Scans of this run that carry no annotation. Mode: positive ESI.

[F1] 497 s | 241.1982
93.0372 (rel. 1000),
75.0268 (rel. 286),
241.1981 (rel. 226),
116.0531 (rel. 172),
115.0578 (rel. 45),
57.0708 (rel. 43)

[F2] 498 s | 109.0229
67.0551 (rel. 1000),
68.0503 (rel. 885),
72.9378 (rel. 746),
87.0044 (rel. 420)

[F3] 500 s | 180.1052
180.1050 (rel. 1000),
56.9656 (rel. 535),
96.9955 (rel. 408),
60.0816 (rel. 330),
116.9721 (rel. 150),
139.9880 (rel. 97),
113.9640 (rel. 84),
105.0341 (rel. 70)

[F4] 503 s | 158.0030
125.0027 (rel. 1000),
97.0081 (rel. 655),
106.9924 (rel. 466),
148.0185 (rel. 175),
130.0081 (rel. 143),
78.9977 (rel. 120),
120.0240 (rel. 100),
67.9378 (rel. 82)

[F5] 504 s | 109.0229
67.0550 (rel. 1000),
68.0502 (rel. 741),
72.9380 (rel. 632),
87.0045 (rel. 613),
64.9814 (rel. 352),
82.0291 (rel. 342)

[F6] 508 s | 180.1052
180.1051 (rel. 1000),
56.9656 (rel. 518),
60.0817 (rel. 294),
96.9956 (rel. 271),
116.9724 (rel. 135),
68.9502 (rel. 99),
111.9688 (rel. 71),
113.9644 (rel. 66),
68.9535 (rel. 52),
120.0109 (rel. 51),
57.9358 (rel. 48),
139.9887 (rel. 42),
131.9739 (rel. 41)

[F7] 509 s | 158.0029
125.0028 (rel. 1000),
97.0081 (rel. 647),
106.9924 (rel. 472),
148.0186 (rel. 166),
130.0082 (rel. 131),
78.9979 (rel. 120),
120.0240 (rel. 111),
67.9385 (rel. 68),
67.9350 (rel. 40)

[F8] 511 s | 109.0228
72.9380 (rel. 1000),
67.0550 (rel. 861),
68.0503 (rel. 647),
87.0047 (rel. 491),
81.0706 (rel. 490)

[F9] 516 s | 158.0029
125.0027 (rel. 1000),
97.0081 (rel. 675),
106.9924 (rel. 434),
148.0186 (rel. 220),
78.9977 (rel. 151),
130.0080 (rel. 113),
120.0237 (rel. 81),
158.0030 (rel. 57)

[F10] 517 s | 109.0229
67.0550 (rel. 1000),
68.0503 (rel. 768),
72.9378 (rel. 717),
81.0703 (rel. 580),
50.0128 (rel. 550),
87.0045 (rel. 517),
103.9965 (rel. 517),
89.8616 (rel. 495)

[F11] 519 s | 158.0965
158.0965 (rel. 1000),
125.0027 (rel. 482),
97.0081 (rel. 328),
106.9924 (rel. 223),
148.0184 (rel. 69),
130.0082 (rel. 63),
78.9977 (rel. 62),
120.0238 (rel. 48),
55.9352 (rel. 24),
141.0184 (rel. 24),
95.0860 (rel. 21),
76.9336 (rel. 21)

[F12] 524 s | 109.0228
67.0550 (rel. 1000),
87.0044 (rel. 722),
68.0504 (rel. 601),
86.0071 (rel. 430)

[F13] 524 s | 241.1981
93.0372 (rel. 1000),
75.0268 (rel. 305),
241.1980 (rel. 258),
116.0527 (rel. 206),
81.0705 (rel. 44)

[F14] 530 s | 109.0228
68.0502 (rel. 1000),
72.9379 (rel. 914),
67.0550 (rel. 907),
90.9485 (rel. 537),
87.0044 (rel. 441),
86.0074 (rel. 418),
94.1049 (rel. 328)

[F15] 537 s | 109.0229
67.0549 (rel. 1000),
87.0047 (rel. 820),
72.9379 (rel. 655),
81.0707 (rel. 441),
68.0501 (rel. 353),
90.9485 (rel. 309),
75.0702 (rel. 286),
95.0044 (rel. 284),
64.9091 (rel. 261)

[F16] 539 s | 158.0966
158.0965 (rel. 1000),
125.0028 (rel. 523),
97.0081 (rel. 334),
106.9924 (rel. 242),
148.0186 (rel. 96),
78.9976 (rel. 66),
130.0079 (rel. 55),
55.9352 (rel. 43),
120.0240 (rel. 38),
141.0184 (rel. 33)

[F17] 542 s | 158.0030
125.0027 (rel. 1000),
97.0081 (rel. 670),
106.9923 (rel. 427),
148.0186 (rel. 202),
130.0081 (rel. 150),
78.9976 (rel. 130),
120.0236 (rel. 97),
55.9352 (rel. 44)

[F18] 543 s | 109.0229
87.0047 (rel. 1000),
67.0550 (rel. 849),
68.0502 (rel. 788),
72.9378 (rel. 635),
90.9479 (rel. 560),
84.0536 (rel. 453)

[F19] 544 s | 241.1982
93.0372 (rel. 1000),
75.0267 (rel. 392),
241.1980 (rel. 336),
116.0529 (rel. 134),
67.0550 (rel. 55),
200.2004 (rel. 50),
57.0708 (rel. 44)

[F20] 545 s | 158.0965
158.0966 (rel. 1000),
125.0028 (rel. 451),
97.0081 (rel. 290),
106.9924 (rel. 198),
148.0188 (rel. 86),
78.9978 (rel. 71),
130.0081 (rel. 60),
141.0186 (rel. 44),
55.9353 (rel. 31),
120.0240 (rel. 28),
117.9598 (rel. 26)

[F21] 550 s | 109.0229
67.0549 (rel. 1000),
68.0501 (rel. 940),
72.9378 (rel. 882),
87.0046 (rel. 765),
90.9479 (rel. 534),
55.9353 (rel. 468)

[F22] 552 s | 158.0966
158.0965 (rel. 1000),
125.0028 (rel. 446),
97.0081 (rel. 298),
106.9924 (rel. 186),
148.0183 (rel. 80),
130.0079 (rel. 65),
78.9979 (rel. 53),
120.0240 (rel. 47),
141.0183 (rel. 39),
55.9351 (rel. 33)

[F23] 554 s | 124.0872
124.0872 (rel. 1000),
96.0448 (rel. 91),
83.0611 (rel. 89)

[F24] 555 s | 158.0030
125.0028 (rel. 1000),
97.0081 (rel. 665),
106.9923 (rel. 433),
148.0184 (rel. 200),
78.9976 (rel. 163),
130.0082 (rel. 136),
120.0238 (rel. 96),
55.9353 (rel. 58),
67.9420 (rel. 57),
141.0180 (rel. 41)

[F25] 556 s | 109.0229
67.0550 (rel. 1000),
72.9379 (rel. 733),
68.0503 (rel. 574),
87.0048 (rel. 426),
66.9550 (rel. 309)

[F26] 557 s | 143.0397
120.0235 (rel. 1000),
97.0083 (rel. 294),
129.8761 (rel. 188),
66.0237 (rel. 174)

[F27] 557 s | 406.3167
406.3173 (rel. 1000),
171.0142 (rel. 530),
60.0816 (rel. 412),
155.0192 (rel. 135),
153.0034 (rel. 68),
194.0304 (rel. 40),
256.0583 (rel. 32),
57.9977 (rel. 31),
139.1330 (rel. 30)

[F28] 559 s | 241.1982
93.0372 (rel. 1000),
75.0268 (rel. 418),
241.1987 (rel. 304),
116.0531 (rel. 238),
115.0580 (rel. 55),
55.0550 (rel. 49),
200.2009 (rel. 44),
81.0705 (rel. 41)

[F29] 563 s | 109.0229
67.0551 (rel. 1000),
87.0048 (rel. 798),
68.0501 (rel. 638),
81.0706 (rel. 495),
72.9379 (rel. 425),
70.9425 (rel. 359),
100.8502 (rel. 341),
98.0150 (rel. 318)

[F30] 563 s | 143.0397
120.0241 (rel. 1000),
97.0083 (rel. 382),
117.0373 (rel. 277),
72.0446 (rel. 258),
119.1461 (rel. 226),
65.0451 (rel. 196)

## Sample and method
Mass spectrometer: Q Exactive
Preparation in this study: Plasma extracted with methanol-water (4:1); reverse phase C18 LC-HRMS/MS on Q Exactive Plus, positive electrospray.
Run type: pooled QC
Method: C18 positive, Q Exactive Plus
Data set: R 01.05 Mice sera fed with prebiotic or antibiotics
